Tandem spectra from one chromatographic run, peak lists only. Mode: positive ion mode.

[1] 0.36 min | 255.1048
peak_mz <- c(90.9770, 169.9323, 183.9121, 185.9281, 189.0910, 201.9227, 203.9381, 207.1015, 213.9225, 231.9327, 236.9387)
rel <- c(5, 7, 16, 4, 27, 9, 4, 100, 74, 10, 4)

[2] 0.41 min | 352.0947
peak_mz <- c(90.9771, 187.0165, 211.0158, 224.9959, 227.0119, 229.0276, 267.0786, 281.0581, 283.0736, 285.0542, 285.0891, 301.0804, 311.0682, 329.0781)
rel <- c(6, 7, 7, 9, 6, 7, 77, 19, 18, 7, 89, 8, 95, 100)

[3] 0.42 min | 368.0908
peak_mz <- c(211.0166, 257.0215, 281.0579, 283.0734, 288.9202, 297.0530, 299.0683, 301.0843, 306.9316, 317.0802, 326.8994, 327.0634, 344.9109, 345.0742)
rel <- c(6, 6, 9, 41, 31, 12, 49, 61, 11, 9, 11, 100, 16, 76)

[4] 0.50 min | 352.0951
peak_mz <- c(187.0164, 195.0215, 211.0163, 224.9954, 227.0108, 229.0272, 241.0266, 267.0788, 281.0582, 283.0721, 285.0892, 301.0804, 311.0684, 329.0784)
rel <- c(6, 6, 7, 8, 6, 8, 7, 80, 22, 18, 93, 11, 100, 95)

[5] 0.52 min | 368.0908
peak_mz <- c(87.0449, 211.0167, 257.0230, 281.0591, 283.0730, 288.9201, 297.0519, 299.0684, 301.0845, 301.1166, 306.6837, 306.9313, 327.0635, 345.0739)
rel <- c(5, 6, 5, 11, 41, 14, 15, 56, 55, 5, 7, 5, 100, 83)

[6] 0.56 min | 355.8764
peak_mz <- c(90.9771, 102.0918, 154.0735, 168.9196, 186.9306, 226.0030, 252.2234, 253.9979, 271.0397, 272.0091, 285.0537, 306.6877, 306.7166, 314.8476)
rel <- c(20, 57, 8, 100, 33, 7, 7, 26, 9, 7, 13, 15, 8, 13)

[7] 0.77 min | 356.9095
peak_mz <- c(90.9771, 106.9511, 116.0708, 160.1330, 181.0093, 220.9341, 287.8853, 288.9217)
rel <- c(100, 4, 8, 7, 5, 86, 3, 39)

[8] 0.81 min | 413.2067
peak_mz <- c(87.0446, 140.0878, 156.9983, 158.0982, 174.1122, 180.0801, 256.1155, 276.9291, 300.9629, 331.2034, 413.2067)
rel <- c(9, 2, 2, 37, 6, 16, 11, 1, 13, 33, 100)

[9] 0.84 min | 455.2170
peak_mz <- c(87.0446, 158.0983, 174.0394, 200.1088, 267.0463, 287.1775, 300.9631, 373.2142, 390.9186, 455.2174)
rel <- c(23, 65, 2, 8, 2, 2, 3, 46, 2, 100)

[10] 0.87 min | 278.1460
peak_mz <- c(87.0446, 88.0478, 89.0486, 158.0981, 174.1124, 192.9806, 216.1229, 218.1221, 236.9705, 278.1465)
rel <- c(100, 14, 13, 6, 4, 11, 3, 9, 5, 16)

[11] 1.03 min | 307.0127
peak_mz <- c(84.0449, 181.0094, 196.9839, 198.9800, 214.9954, 216.9905, 224.9791, 241.9857, 242.9886, 253.8815, 255.8808, 282.0168, 283.8719, 307.0122)
rel <- c(79, 24, 4, 12, 9, 23, 7, 4, 5, 7, 11, 14, 5, 100)

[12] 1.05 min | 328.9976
peak_mz <- c(98.9845, 174.9920, 176.9889, 208.8826, 226.8934, 236.8779, 254.8881, 264.8726, 264.9856, 282.8831, 328.9940)
rel <- c(100, 13, 6, 7, 9, 5, 4, 22, 4, 10, 48)

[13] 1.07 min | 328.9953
peak_mz <- c(98.9846, 174.9922, 176.9890, 208.8829, 226.8934, 236.8777, 254.8883, 264.8727, 264.9853, 282.8833, 328.9943)
rel <- c(100, 12, 6, 9, 10, 6, 5, 21, 4, 9, 74)

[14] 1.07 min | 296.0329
peak_mz <- c(97.0764, 125.0711, 197.0006, 211.0163, 227.0111, 229.0269, 245.0219, 255.0061, 273.0166)
rel <- c(3, 7, 4, 53, 36, 100, 24, 50, 91)

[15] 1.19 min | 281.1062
peak_mz <- c(81.0452, 122.0714, 123.0793, 135.0166, 155.0815, 165.0771, 198.9799, 216.9906, 221.9957, 240.0063, 257.9935, 281.1063)
rel <- c(4, 23, 63, 2, 3, 9, 8, 13, 4, 30, 11, 100)

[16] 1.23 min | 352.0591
peak_mz <- c(181.0970, 235.0025, 254.9381, 267.0422, 270.0237, 272.9487, 283.0379, 285.0530, 288.0352, 301.0466, 306.0030, 311.0320, 324.0140, 329.0427)
rel <- c(7, 8, 7, 47, 8, 10, 20, 100, 8, 13, 6, 61, 10, 92)

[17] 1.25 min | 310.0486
peak_mz <- c(100.0762, 111.0921, 139.0868, 195.0221, 211.0169, 217.9935, 225.0319, 227.9771, 239.0113, 241.0270, 243.0426, 259.0372, 269.0216, 287.0323)
rel <- c(4, 4, 8, 5, 6, 5, 66, 5, 4, 35, 100, 21, 65, 89)

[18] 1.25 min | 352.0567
peak_mz <- c(181.0975, 244.0468, 254.9378, 267.0423, 269.0232, 270.0236, 272.9481, 281.0218, 283.0372, 285.0531, 288.0355, 301.0477, 311.0323, 329.0430)
rel <- c(8, 5, 5, 53, 4, 7, 5, 6, 26, 100, 10, 13, 69, 92)

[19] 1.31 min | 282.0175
peak_mz <- c(90.9772, 197.0014, 198.9663, 212.9956, 215.0120, 231.0062, 240.9905, 249.0168, 259.0009)
rel <- c(7, 5, 4, 71, 4, 100, 49, 6, 18)

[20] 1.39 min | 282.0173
peak_mz <- c(90.9771, 149.0233, 197.0006, 212.9955, 215.0109, 231.0062, 240.9905, 249.0171, 259.0010)
rel <- c(4, 10, 5, 65, 5, 100, 47, 6, 17)

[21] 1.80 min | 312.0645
peak_mz <- c(102.0917, 149.0229, 153.1028, 200.9956, 219.0069, 227.0475, 243.0426, 245.0580, 247.9037, 261.0531, 271.0372, 289.0479)
rel <- c(44, 6, 4, 4, 7, 35, 38, 65, 6, 25, 35, 100)

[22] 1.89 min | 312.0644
peak_mz <- c(102.0918, 149.0235, 153.1022, 165.0544, 200.9956, 219.0061, 225.0322, 227.0476, 241.0279, 243.0429, 245.0582, 261.0533, 271.0377, 289.0480)
rel <- c(26, 5, 6, 4, 6, 7, 4, 33, 3, 28, 70, 21, 32, 100)

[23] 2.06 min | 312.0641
peak_mz <- c(156.9694, 170.9850, 186.9797, 188.9958, 204.9904, 227.0475, 243.0425, 245.0580, 261.0529, 271.0370, 289.0479)
rel <- c(4, 6, 8, 7, 12, 33, 28, 67, 16, 30, 100)

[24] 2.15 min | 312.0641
peak_mz <- c(156.9696, 170.9850, 186.9798, 188.9955, 204.9905, 227.0473, 243.0423, 245.0581, 261.0531, 271.0370, 289.0479)
rel <- c(4, 5, 10, 7, 12, 29, 25, 59, 14, 28, 100)

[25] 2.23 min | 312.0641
peak_mz <- c(156.9696, 173.0011, 186.0216, 200.9954, 204.9907, 227.0475, 241.0268, 243.0425, 245.0580, 261.0529, 271.0371, 289.0478)
rel <- c(4, 4, 3, 6, 3, 30, 10, 28, 70, 18, 25, 100)

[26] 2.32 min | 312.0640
peak_mz <- c(156.9695, 173.0009, 186.0212, 197.0005, 200.9953, 227.0475, 241.0267, 243.0425, 245.0581, 261.0531, 271.0372, 289.0478)
rel <- c(3, 4, 3, 4, 7, 29, 14, 26, 69, 15, 26, 100)

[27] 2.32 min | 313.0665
peak_mz <- c(84.9602, 174.8999, 192.9106, 210.9212, 220.9051, 230.8900, 238.9164, 244.0455, 246.0608, 248.9004, 266.9110, 268.1647, 272.0393, 290.0503)
rel <- c(27, 28, 41, 16, 31, 11, 17, 11, 27, 100, 52, 12, 10, 38)

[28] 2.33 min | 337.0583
peak_mz <- c(84.9602, 132.9582, 160.9529, 174.9689, 186.9689, 198.9686, 216.9792, 220.9740, 231.0312, 234.9896, 245.0809, 273.0754, 291.0533, 291.0869)
rel <- c(55, 24, 16, 29, 51, 33, 23, 19, 24, 39, 23, 100, 28, 41)

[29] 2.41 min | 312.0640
peak_mz <- c(156.9693, 173.0003, 186.0209, 197.0013, 200.9958, 227.0476, 241.0266, 243.0425, 245.0581, 261.0530, 271.0373, 289.0479, 312.0646)
rel <- c(4, 4, 4, 4, 7, 36, 12, 32, 75, 18, 31, 100, 3)

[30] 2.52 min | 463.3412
peak_mz <- c(161.0961, 175.1118, 189.1272, 245.1903, 274.1256, 288.1768, 358.2548, 463.3374)
rel <- c(8, 7, 5, 4, 10, 3, 100, 32)

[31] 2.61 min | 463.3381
peak_mz <- c(161.0961, 175.1118, 189.1269, 245.1901, 358.2548, 463.3346)
rel <- c(8, 9, 4, 4, 100, 45)

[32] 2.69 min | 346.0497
peak_mz <- c(90.9771, 98.9845, 174.9921, 176.9892, 252.9970, 259.0160, 277.0267, 305.0215)
rel <- c(3, 38, 9, 4, 4, 7, 100, 12)

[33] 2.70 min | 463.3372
peak_mz <- c(161.0959, 175.1115, 189.1272, 245.1899, 274.1600, 358.2547, 463.3338)
rel <- c(8, 8, 5, 4, 3, 100, 52)

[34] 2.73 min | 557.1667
peak_mz <- c(193.0496, 315.0424, 317.0585, 321.0965, 333.0529, 361.0478, 511.1644, 557.1628)
rel <- c(4, 4, 4, 3, 100, 52, 7, 73)

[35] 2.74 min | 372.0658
peak_mz <- c(98.9846, 174.9922, 251.0001, 327.0079)
rel <- c(100, 38, 24, 8)

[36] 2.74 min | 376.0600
peak_mz <- c(98.9846, 174.9921, 176.9893, 252.9959, 254.9946, 259.0164, 277.0269, 305.0210, 307.0367, 331.0011, 335.0324)
rel <- c(100, 12, 26, 11, 9, 5, 6, 4, 16, 11, 8)

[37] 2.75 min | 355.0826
peak_mz <- c(90.9771, 138.0912, 169.9897, 210.0084, 226.0034, 228.0192, 253.9983, 272.0089, 296.0453, 314.0554, 332.0664)
rel <- c(5, 3, 4, 12, 6, 5, 100, 16, 11, 14, 9)

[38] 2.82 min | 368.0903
peak_mz <- c(98.9846, 209.1286, 224.9957, 243.0070, 245.0222, 281.0578, 283.0736, 297.0538, 299.0678, 301.0842, 309.0533, 317.0775, 327.0634, 345.0742)
rel <- c(8, 5, 9, 6, 5, 26, 43, 7, 59, 48, 8, 9, 100, 69)

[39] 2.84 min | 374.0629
peak_mz <- c(98.9846, 174.9921, 176.9891, 251.0000, 252.9970, 329.0052)
rel <- c(100, 25, 13, 7, 15, 9)

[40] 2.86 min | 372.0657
peak_mz <- c(98.9846, 174.9921, 250.9999, 327.0078)
rel <- c(100, 37, 23, 10)

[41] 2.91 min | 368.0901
peak_mz <- c(185.0006, 211.0162, 240.9903, 257.0215, 281.0575, 283.0735, 297.0526, 299.0683, 301.0841, 304.0662, 317.0790, 327.0633, 345.0739, 368.0903)
rel <- c(6, 6, 6, 6, 9, 44, 13, 59, 54, 4, 8, 100, 72, 4)

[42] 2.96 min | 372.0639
peak_mz <- c(89.0602, 98.9846, 133.0858, 174.9922, 225.9662, 251.0000, 255.0431, 269.9925, 287.0331, 301.0482, 303.0641, 327.0081, 327.2011, 331.0612)
rel <- c(4, 100, 5, 40, 4, 23, 7, 11, 6, 10, 5, 8, 6, 6)

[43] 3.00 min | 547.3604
peak_mz <- c(161.0960, 175.1116, 189.1273, 245.1899, 252.0317, 358.2547)
rel <- c(11, 10, 6, 4, 4, 100)

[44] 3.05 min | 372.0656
peak_mz <- c(98.9845, 174.9921, 250.9999, 327.0078)
rel <- c(100, 37, 22, 9)

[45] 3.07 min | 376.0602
peak_mz <- c(98.9846, 100.9886, 174.9920, 176.9891, 252.9971, 254.9942, 331.0019)
rel <- c(100, 3, 13, 24, 16, 7, 9)

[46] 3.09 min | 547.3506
peak_mz <- c(161.0960, 175.1117, 189.1272, 245.1898, 358.2548)
rel <- c(11, 11, 6, 5, 100)

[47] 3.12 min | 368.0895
peak_mz <- c(87.0445, 98.9846, 169.0060, 174.9918, 181.1333, 185.0007, 253.0631, 281.0585, 283.0738, 299.0681, 301.0832, 304.0662, 327.0632, 345.0733)
rel <- c(11, 50, 19, 12, 13, 9, 9, 18, 26, 49, 24, 12, 100, 37)

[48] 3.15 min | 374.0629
peak_mz <- c(98.9846, 174.9921, 176.9890, 250.9999, 252.9969, 329.0048)
rel <- c(100, 26, 14, 8, 16, 8)

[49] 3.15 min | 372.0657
peak_mz <- c(98.9845, 174.9921, 250.9999, 327.0078)
rel <- c(100, 39, 23, 9)

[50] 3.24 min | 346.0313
peak_mz <- c(98.9845, 174.9920, 176.9889, 250.9997, 252.9968, 329.0049)
rel <- c(100, 24, 12, 6, 12, 5)

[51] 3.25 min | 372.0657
peak_mz <- c(98.9845, 174.9921, 250.9999, 327.0078)
rel <- c(100, 38, 23, 9)

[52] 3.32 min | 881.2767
peak_mz <- c(315.0420, 317.0561, 333.0529, 361.0479, 575.1585)
rel <- c(6, 6, 100, 56, 17)

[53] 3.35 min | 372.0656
peak_mz <- c(98.9845, 174.9920, 250.9998, 327.0077)
rel <- c(100, 41, 22, 9)

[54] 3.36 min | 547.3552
peak_mz <- c(147.0804, 161.0959, 175.1116, 189.1273, 245.1897, 358.2547, 547.3542)
rel <- c(3, 11, 10, 6, 5, 100, 17)

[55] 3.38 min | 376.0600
peak_mz <- c(98.9846, 144.0477, 174.9921, 176.9890, 252.9969, 254.9940, 331.0024)
rel <- c(100, 4, 14, 24, 17, 7, 10)

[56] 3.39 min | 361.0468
peak_mz <- c(110.0716, 123.0794, 124.0872, 236.0041, 274.0573, 297.1296, 315.0410, 315.1395, 317.0587, 317.1398, 333.0530, 361.0468)
rel <- c(13, 7, 17, 8, 3, 12, 7, 4, 8, 3, 100, 13)

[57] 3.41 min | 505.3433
peak_mz <- c(84.9602, 161.0960, 175.1118, 189.1276, 245.1897, 266.0473, 267.0502, 294.0419, 295.0448, 313.1070, 331.1183, 358.2549, 505.3450)
rel <- c(3, 9, 9, 6, 5, 14, 15, 6, 7, 11, 3, 100, 31)

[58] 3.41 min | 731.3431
peak_mz <- c(267.0786, 281.0576, 283.0730, 285.0894, 301.0841, 311.0687, 329.0793, 352.0943, 475.2005, 493.2105, 521.2062)
rel <- c(23, 4, 7, 32, 3, 54, 63, 3, 13, 100, 14)

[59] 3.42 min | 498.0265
peak_mz <- c(208.8829, 226.8930, 236.8779, 254.8885, 264.8727, 267.0785, 282.8832, 285.0896, 311.0684, 329.0789, 373.0144, 410.9937, 429.0042, 447.0149)
rel <- c(26, 18, 21, 13, 100, 19, 36, 26, 25, 26, 24, 13, 51, 81)

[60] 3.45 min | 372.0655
peak_mz <- c(89.0602, 98.9846, 133.0858, 174.9921, 250.9999, 327.0082)
rel <- c(13, 100, 8, 38, 22, 8)

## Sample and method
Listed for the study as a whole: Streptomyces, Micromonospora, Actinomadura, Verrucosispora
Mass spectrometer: Q Exactive
Time: 7 days
Extract: ethyl acetate
Method: Q Exactive, C18, positive mode
Medium: medium A1
Strain: PTE-002
Material: bacterial culture crude extract
Data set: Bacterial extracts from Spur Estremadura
